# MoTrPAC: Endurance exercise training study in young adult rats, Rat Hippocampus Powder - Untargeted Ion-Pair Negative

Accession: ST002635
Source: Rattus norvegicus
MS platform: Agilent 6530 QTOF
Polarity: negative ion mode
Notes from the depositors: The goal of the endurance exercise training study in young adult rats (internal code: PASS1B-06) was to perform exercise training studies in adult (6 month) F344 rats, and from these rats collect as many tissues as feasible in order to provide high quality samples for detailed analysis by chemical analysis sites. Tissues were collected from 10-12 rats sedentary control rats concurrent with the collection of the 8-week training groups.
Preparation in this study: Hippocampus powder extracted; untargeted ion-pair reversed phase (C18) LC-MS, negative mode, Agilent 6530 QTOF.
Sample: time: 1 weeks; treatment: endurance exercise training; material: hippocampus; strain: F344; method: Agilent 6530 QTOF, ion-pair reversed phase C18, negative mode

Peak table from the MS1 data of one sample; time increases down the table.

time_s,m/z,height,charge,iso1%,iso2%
332,695.961,1.5e3,-,-,-
332,598.949,1.4e3,-,-,-
333,465.067,3.3e3,-,-,-
333,417.948,3.2e3,1,28,-
333,569.065,3.1e3,-,-,-
333,469.036,2.5e3,-,-,-
333,369.007,1.1e3,-,-,-
333,536.137,1.0e3,-,-,-
334,142.999,4.1e3,1,19,-
334,499.966,2.8e3,-,-,-
334,696.974,1.3e3,-,-,-
335,449.069,4.5e3,-,-,-
335,483.074,1.2e3,-,-,-
335,447.017,1.2e3,-,-,-
336,347.026,3.5e3,1,18,-
336,189.004,2.6e3,-,-,-
336,628.884,2.6e3,-,-,-
336,471.054,1.7e3,-,-,-
336,254.990,1.4e3,-,-,-
336,384.973,1.1e3,-,-,-
337,630.900,2.2e3,1,35,-
337,399.938,1.8e3,-,-,-
337,365.036,1.6e3,-,-,-
337,117.020,1.5e3,-,-,-
337,371.021,1.2e3,-,-,-
338,596.943,3.4e3,1,41,-
338,373.038,1.9e3,-,-,-
338,808.945,1.8e3,1,40,-
338,795.964,1.0e3,-,-,-
339,632.913,2.4e3,1,43,-
339,403.969,1.6e3,-,-,-
339,238.995,1.5e3,-,-,-
339,796.970,1.0e3,-,-,-
339,177.030,1.0e3,-,-,-
340,830.925,1.7e3,1,39,-
340,89.025,1.5e3,-,-,-
340,828.914,1.2e3,-,-,-
340,565.035,1.1e3,-,-,-
341,87.009,4.4e3,-,-,-
341,115.004,3.1e3,-,-,-
